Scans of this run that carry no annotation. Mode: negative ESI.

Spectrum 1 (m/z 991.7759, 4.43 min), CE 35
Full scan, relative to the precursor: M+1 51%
104.8796, 26 / 125.9936, 31 / 147.8202, 34 / 165.8724, 39 / 177.9457, 42 / 280.3239, 52 / 282.9716, 49 / 309.1268, 44 / 662.2976, 47 / 947.7479, 62 / 991.7726, 100

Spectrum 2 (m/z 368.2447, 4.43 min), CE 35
85.1153, 20 / 88.0985, 22 / 91.0850, 25 / 93.0733, 21 / 224.0765, 79 / 253.9683, 23 / 296.0978, 75 / 324.0918, 100 / 336.7248, 24

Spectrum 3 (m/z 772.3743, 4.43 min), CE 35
100.9327, 52 / 113.1311, 25 / 158.9747, 86 / 181.0270, 40 / 257.0587, 41 / 341.9776, 36 / 403.6639, 39 / 462.2844, 41 / 594.3806, 100 / 726.4828, 84

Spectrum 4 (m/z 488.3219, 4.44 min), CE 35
77.9424, 83 / 84.0085, 100 / 117.8441, 74 / 160.9023, 67

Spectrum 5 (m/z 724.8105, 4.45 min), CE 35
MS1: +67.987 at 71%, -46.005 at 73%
112.9856, 81 / 145.1767, 48 / 151.0685, 46 / 171.8592, 50 / 194.9289, 59 / 248.8997, 100 / 248.9613, 64 / 452.8624, 58 / 469.9628, 60 / 493.2391, 55

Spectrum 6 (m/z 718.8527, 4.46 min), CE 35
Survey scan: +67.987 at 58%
136.8374, 48 / 174.9479, 55 / 174.9555, 100 / 242.9436, 88 / 310.8700, 71 / 325.8142, 54 / 556.0533, 57 / 600.1940, 55

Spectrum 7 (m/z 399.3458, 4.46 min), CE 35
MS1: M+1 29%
69.0365, 10 / 133.1351, 12 / 134.9384, 10 / 151.1409, 10 / 227.8564, 10 / 399.3466, 100

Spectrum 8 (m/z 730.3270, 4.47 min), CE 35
100.9337, 36 / 147.8917, 20 / 153.0406, 22 / 158.9755, 47 / 274.7401, 23 / 406.9715, 25 / 462.2886, 98 / 552.3393, 100 / 594.3847, 69 / 684.4319, 60 / 702.5137, 27

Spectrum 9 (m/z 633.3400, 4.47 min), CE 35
233.7449, 90 / 290.8683, 97 / 301.0000, 100 / 354.1360, 93 / 475.0621, 93

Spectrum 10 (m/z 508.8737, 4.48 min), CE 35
112.0379, 25 / 141.9538, 30 / 174.9553, 80 / 199.0612, 26 / 203.0439, 26 / 292.1440, 32 / 304.9118, 100 / 339.9568, 27 / 346.9351, 30 / 385.2237, 27

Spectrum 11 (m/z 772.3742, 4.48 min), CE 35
93.0966, 19 / 100.9330, 54 / 103.9969, 18 / 105.0282, 21 / 115.9200, 26 / 142.0607, 27 / 158.9745, 90 / 165.1727, 28 / 296.2063, 34 / 445.0190, 41 / 462.2864, 100 / 489.3577, 33 / 594.3799, 95 / 614.0476, 36 / 726.4780, 40

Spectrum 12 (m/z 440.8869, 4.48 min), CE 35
66.0375, 37 / 66.0738, 35 / 85.8745, 34 / 130.9274, 40 / 174.9554, 90 / 249.3055, 40 / 261.7435, 36 / 304.9117, 100 / 415.3174, 47

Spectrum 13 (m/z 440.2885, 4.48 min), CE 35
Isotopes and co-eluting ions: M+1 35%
71.0507, 98 / 79.9385, 92 / 88.0016, 91 / 91.0894, 88 / 133.9309, 71 / 140.8804, 82 / 292.0567, 88 / 433.4250, 100

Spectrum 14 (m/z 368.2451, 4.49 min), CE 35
104.1083, 19 / 153.9977, 18 / 175.9308, 16 / 183.0495, 21 / 199.0448, 32 / 224.0760, 75 / 289.1414, 16 / 296.0969, 55 / 324.0918, 100 / 326.9140, 17 / 330.1114, 18

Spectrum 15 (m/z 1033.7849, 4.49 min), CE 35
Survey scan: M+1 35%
117.9843, 25 / 122.8599, 28 / 203.8943, 35 / 381.1364, 34 / 549.7704, 36 / 653.4623, 38 / 674.1111, 48 / 782.8206, 39 / 929.7762, 100 / 1033.7933, 54

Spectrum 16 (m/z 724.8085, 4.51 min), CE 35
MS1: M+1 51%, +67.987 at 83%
112.9857, 60 / 133.9704, 57 / 207.1459, 50 / 248.9004, 100 / 606.2562, 54

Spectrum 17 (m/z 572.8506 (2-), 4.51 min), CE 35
107.6819, 23 / 115.0630, 13 / 120.5676, 12 / 122.2968, 14 / 123.2529, 14 / 124.9101, 13 / 143.7049, 16 / 161.1511, 17 / 173.4014, 96 / 173.4113, 100 / 176.5204, 24 / 197.9249, 23 / 232.9136, 25 / 257.5963, 21 / 284.8593, 21 / 347.6974, 25 / 368.8913, 23 / 372.8290, 22 / 763.6019, 25 / 870.8910, 26 / 1022.1817, 30 / 1062.2123, 33

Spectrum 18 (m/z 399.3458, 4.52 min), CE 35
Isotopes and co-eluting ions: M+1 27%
74.1187, 13 / 113.4912, 13 / 117.9148, 11 / 173.4069, 100 / 399.3463, 97

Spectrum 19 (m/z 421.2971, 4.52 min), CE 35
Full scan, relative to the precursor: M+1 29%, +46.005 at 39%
89.0239, 100 / 112.9234, 41 / 190.9304, 32 / 273.2890, 31 / 278.7728, 41 / 302.8454, 32 / 334.6698, 35 / 357.2816, 62 / 400.6849, 43 / 410.9731, 37

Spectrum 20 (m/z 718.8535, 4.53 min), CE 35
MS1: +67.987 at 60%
139.9063, 61 / 174.9562, 94 / 274.7747, 72 / 321.9134, 62 / 344.1091, 77 / 363.0536, 66 / 376.9804, 73 / 378.9215, 100 / 433.1085, 56 / 434.1929, 69 / 454.1411, 60 / 489.1357, 65 / 524.5703, 62 / 537.3461, 58 / 638.6359, 61

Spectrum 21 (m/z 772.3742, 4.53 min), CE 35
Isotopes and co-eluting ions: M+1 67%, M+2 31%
94.9346, 11 / 100.9330, 65 / 106.8502, 15 / 106.9081, 15 / 115.9199, 42 / 123.1012, 17 / 151.8385, 22 / 158.9744, 60 / 243.9867, 24 / 292.0648, 25 / 395.3108, 24 / 398.0731, 25 / 406.3698, 25 / 462.2839, 52 / 546.0865, 26 / 594.3809, 100 / 648.8809, 31 / 726.4786, 60 / 770.2407, 27

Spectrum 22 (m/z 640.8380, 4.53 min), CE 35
161.9616, 77 / 284.8298, 88 / 407.2205, 80 / 424.8083, 87 / 470.4529, 85 / 583.4391, 100

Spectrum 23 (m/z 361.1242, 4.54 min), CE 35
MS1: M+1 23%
61.9878, 100 / 62.3574, 8 / 67.2633, 7 / 78.2615, 7 / 79.5304, 7 / 90.0731, 8 / 93.2341, 8 / 108.8818, 9 / 147.2903, 11 / 147.2999, 11 / 147.3091, 30 / 147.3193, 21 / 147.3281, 14 / 147.3365, 11 / 173.4067, 62 / 255.6314, 8 / 276.4005, 8

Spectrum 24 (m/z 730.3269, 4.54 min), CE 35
100.9334, 32 / 121.1605, 14 / 160.0466, 17 / 233.9615, 16 / 258.2007, 17 / 306.1779, 15 / 330.0378, 19 / 398.8689, 16 / 415.1313, 19 / 433.9803, 16 / 462.2872, 80 / 552.3397, 52 / 591.2747, 19 / 594.3854, 67 / 664.5987, 17 / 684.4363, 100 / 697.7728, 19 / 710.2514, 15

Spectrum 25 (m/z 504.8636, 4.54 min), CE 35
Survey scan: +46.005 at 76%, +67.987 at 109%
164.9264, 100 / 174.9550, 48 / 217.1520, 35 / 271.1218, 36 / 282.2099, 39

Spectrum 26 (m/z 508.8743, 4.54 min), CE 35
86.4742, 12 / 89.7850, 11 / 129.1181, 9 / 134.4272, 10 / 173.4042, 100 / 174.9554, 39 / 216.6809, 9 / 235.3649, 10 / 263.4109, 10 / 290.5427, 11 / 304.9125, 44

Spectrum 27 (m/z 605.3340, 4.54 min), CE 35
100.9329, 100 / 115.9202, 47 / 127.8448, 18 / 158.9746, 67 / 161.8159, 19 / 175.9388, 19 / 393.9897, 23 / 451.3700, 19

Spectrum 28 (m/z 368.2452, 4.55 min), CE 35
156.9973, 24 / 183.0494, 30 / 199.0441, 44 / 224.0761, 86 / 242.9306, 18 / 263.2485, 17 / 268.0652, 35 / 280.7426, 19 / 296.0968, 58 / 324.0918, 100

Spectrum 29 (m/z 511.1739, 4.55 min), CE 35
102.9562, 45 / 112.9851, 25 / 139.0973, 21 / 164.8665, 21 / 192.9089, 19 / 238.9302, 33 / 251.9393, 20 / 258.8144, 22 / 260.8799, 31 / 278.7997, 18 / 315.0605, 34 / 333.0720, 100 / 342.1214, 20 / 463.5090, 20 / 465.1692, 57 / 505.2147, 25

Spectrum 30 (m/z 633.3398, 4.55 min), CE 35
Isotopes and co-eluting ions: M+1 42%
104.9855, 72 / 113.9121, 78 / 229.1940, 77 / 431.0469, 86 / 578.2111, 95 / 608.8345, 100

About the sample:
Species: Homo sapiens
MS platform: Obitrap ID-X Tribrid
Sample: clinical group: deceased body donor; method: HILIC, negative ESI, metabolomics; material: tibial bone; decomposition stage: Skeletonised; time: 790 days post-mortem
Dataset: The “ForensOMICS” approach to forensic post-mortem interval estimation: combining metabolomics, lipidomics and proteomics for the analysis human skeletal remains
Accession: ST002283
